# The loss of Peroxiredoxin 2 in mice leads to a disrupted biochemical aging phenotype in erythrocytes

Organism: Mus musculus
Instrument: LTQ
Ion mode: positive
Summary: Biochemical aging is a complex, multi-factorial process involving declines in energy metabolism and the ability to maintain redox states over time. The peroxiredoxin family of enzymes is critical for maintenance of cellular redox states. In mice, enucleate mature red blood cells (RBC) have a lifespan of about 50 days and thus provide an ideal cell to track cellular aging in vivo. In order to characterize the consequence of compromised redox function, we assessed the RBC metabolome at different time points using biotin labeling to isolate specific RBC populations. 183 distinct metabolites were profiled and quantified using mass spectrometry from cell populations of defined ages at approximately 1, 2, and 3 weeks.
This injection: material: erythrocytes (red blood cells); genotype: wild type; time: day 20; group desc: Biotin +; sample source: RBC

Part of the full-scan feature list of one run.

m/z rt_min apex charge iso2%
814.5 5.39 7.2e4 - -
394.5 5.40 1.7e5 - -
391.1 5.40 1.4e5 - -
102.2 5.40 3.3e5 - -
214.3 5.40 2.6e5 1 7
411.8 5.40 1.1e5 - -
348.1 5.40 9.7e4 - -
436.2 5.40 7.1e4 1 -
160.9 5.41 7.1e4 - -
472.1 5.42 3.2e5 1 8
477.4 5.42 1.2e5 - -
410.2 5.42 8.8e4 - -
650.2 5.42 7.0e4 - -
380.2 5.42 2.5e5 - -
526.2 5.43 1.5e6 1 6
548.2 5.43 3.2e5 1 -
444.1 5.43 1.2e5 - -
568.3 5.43 8.2e4 - -
544.3 5.43 3.1e5 1 -
525.5 5.43 1.9e5 - -
470.2 5.43 1.5e5 1 -
566.3 5.43 1.4e5 1 -
502.1 5.44 2.1e6 1 -
524.3 5.44 3.2e5 - -
438.3 5.44 8.2e4 - -
450.1 5.44 7.8e4 1 -
520.3 5.45 6.2e5 1 6
542.3 5.45 2.2e5 1 -
318.1 5.45 1.2e5 - -
478.1 5.45 3.0e5 1 -
426.1 5.45 2.7e5 1 -
653.9 5.45 1.0e5 - -
431.4 5.45 8.3e4 1 -
678.4 5.46 1.4e5 1 -
722.3 5.46 1.1e5 1 23
766.4 5.46 7.4e4 1 -
639.4 5.46 7.3e4 1 -
379.1 5.46 6.9e4 - -
414.2 5.47 5.4e5 1 8
528.2 5.47 3.1e5 1 21
546.3 5.47 2.2e5 1 -
634.4 5.47 2.2e5 - -
590.4 5.47 1.7e5 1 13
457.7 5.47 7.7e4 - -
595.4 5.47 7.1e4 - -
458.3 5.47 3.7e5 1 11
382.2 5.47 2.5e5 1 -
463.3 5.47 2.0e5 1 -
507.4 5.47 1.2e5 1 23
413.5 5.47 8.8e4 - -
411.3 5.47 8.7e4 - -
550.4 5.47 6.3e4 - -
307.0 5.48 1.5e6 1 4
329.3 5.48 4.1e5 - -
323.5 5.48 3.7e5 - -
365.9 5.48 3.5e5 - -
370.3 5.48 1.5e5 - -
375.3 5.48 7.7e4 - -
635.7 5.48 6.9e4 - -
650.4 5.48 6.7e4 - -
470.2 5.48 4.1e5 1 -
638.2 5.48 8.4e4 - -
367.2 5.48 7.4e4 - -
475.3 5.48 6.3e4 - -
612.2 5.49 1.1e5 1 -
101.2 5.49 7.9e4 - -
828.6 5.50 1.7e5 1 -
504.2 5.50 1.3e5 1 16
816.5 5.50 1.0e5 1 -
830.6 5.50 8.8e4 1 -
500.1 5.50 6.7e4 - -
663.3 5.50 2.1e5 1 13
794.5 5.50 9.8e4 1 -
837.5 5.50 6.9e4 1 -
496.3 5.51 6.2e5 1 9
428.1 5.51 5.4e5 1 7
680.0 5.51 1.8e5 1 20
433.3 5.51 1.1e5 - -
362.0 5.52 3.3e5 1 -
454.1 5.52 2.7e5 1 -
518.3 5.52 1.8e5 1 -
425.4 5.52 7.6e4 - -
815.5 5.52 1.3e5 - -
810.5 5.53 1.2e5 - -
345.1 5.53 9.1e4 - -
411.5 5.53 7.8e4 - -
522.3 5.54 1.7e5 1 -
544.3 5.54 6.9e4 1 -
756.5 5.54 1.8e6 1 11
530.2 5.54 7.1e5 1 7
480.2 5.54 5.3e5 1 8
552.3 5.54 1.1e5 1 -
332.2 5.54 1.1e5 1 15
502.3 5.54 9.9e4 - -
832.5 5.54 8.8e4 1 -
464.1 5.55 2.0e5 1 22
356.2 5.55 9.4e4 - -
755.8 5.55 7.3e4 - -
734.5 5.56 1.8e6 - -
496.4 5.56 4.7e5 1 -
518.4 5.56 1.1e5 - -
768.3 5.56 8.2e4 1 -
442.1 5.57 6.7e5 1 5
447.4 5.57 7.8e4 - -
735.5 5.58 8.0e5 1 6
703.4 5.60 2.5e5 1 14
806.4 5.60 1.3e5 1 -
731.5 5.60 1.1e5 - -
725.6 5.61 7.6e4 1 -
764.2 5.62 7.1e4 1 -
723.5 5.63 8.8e4 - -
456.2 5.64 1.2e7 1 5
461.4 5.64 1.3e6 1 5
498.0 5.64 3.2e5 1 -
439.3 5.64 2.7e5 1 -
897.5 5.64 2.0e5 1 -
752.5 5.66 9.9e4 1 -
330.1 5.66 1.6e5 1 -
394.5 5.66 1.2e5 - -
411.6 5.66 7.6e4 - -
419.1 5.68 1.3e5 1 -
760.5 5.70 1.5e6 1 12
794.3 5.70 2.1e5 - -
470.2 5.71 1.6e6 1 5
790.3 5.71 3.5e5 1 -
475.4 5.71 2.5e5 1 9
793.7 5.72 6.4e4 - -
795.4 5.73 1.2e5 - -
548.2 5.74 1.5e5 1 5
524.4 5.74 1.5e5 1 -
782.5 5.76 1.2e6 1 14
804.5 5.76 2.2e5 1 -
839.7 5.76 9.2e4 1 -
840.0 5.77 6.5e4 - -
440.1 5.78 1.2e5 - -
740.3 5.78 2.7e5 1 -
370.1 5.79 1.3e5 1 -
489.4 5.80 1.9e5 1 -
394.5 5.80 1.1e5 - -
484.2 5.80 1.5e6 1 6
102.2 5.80 2.2e5 - -
526.0 5.80 6.5e4 1 -
868.4 5.82 7.8e4 1 -
810.5 5.82 6.7e5 1 18
833.5 5.82 8.5e4 1 -
370.1 5.84 2.5e5 1 9
786.5 5.84 1.6e5 - -
787.5 5.84 3.0e5 - -
768.3 5.85 2.6e5 1 17
808.5 5.86 2.6e5 - -
809.6 5.86 2.3e5 - -
832.5 5.86 1.6e5 - -
830.4 5.86 1.2e5 1 -
780.5 5.86 3.3e5 1 -
789.5 5.87 7.9e4 - -
180.3 5.87 6.8e4 - -
766.3 5.88 6.0e5 1 -
498.2 5.89 1.6e5 1 9
391.1 5.90 2.3e6 1 4
798.7 5.90 4.0e5 - -
450.0 5.90 3.7e5 1 7
407.4 5.90 3.3e5 1 -
413.3 5.90 2.5e5 1 8
804.0 5.90 1.5e5 1 -
406.2 5.90 6.8e4 - -
795.6 5.91 6.7e4 - -
388.1 5.91 1.3e5 1 -
758.5 5.92 1.6e6 1 13
181.0 5.94 8.3e4 - -
384.2 5.97 8.6e4 1 -
338.4 5.97 7.9e4 1 -
453.3 5.98 3.0e5 - -
417.3 5.99 9.6e5 1 -
412.8 5.99 5.8e5 1 -
495.3 5.99 1.0e5 - -
426.1 5.99 9.8e4 1 -
456.1 5.99 6.7e4 - -
411.5 6.00 3.5e6 - -
810.2 6.00 2.2e6 - -
826.5 6.00 3.0e5 1 -
748.4 6.00 2.6e5 1 17
408.5 6.00 1.7e5 - -
836.4 6.00 1.1e5 1 -
805.3 6.00 3.5e7 - -
395.1 6.00 2.7e7 1 4
811.0 6.00 1.0e7 1 23
409.4 6.00 3.9e5 - -
801.6 6.00 2.6e5 - -
826.1 6.00 1.8e5 - -
799.5 6.00 1.4e5 - -
800.6 6.00 1.2e5 - -
792.4 6.00 1.0e5 1 -
806.7 6.01 9.3e6 1 5
786.6 6.01 1.2e6 1 24
784.5 6.01 5.3e5 1 -
802.5 6.01 3.7e5 - -
794.4 6.01 1.2e5 1 29
744.4 6.01 1.1e5 1 -
495.9 6.01 8.0e4 1 -
524.0 6.01 7.4e4 - -
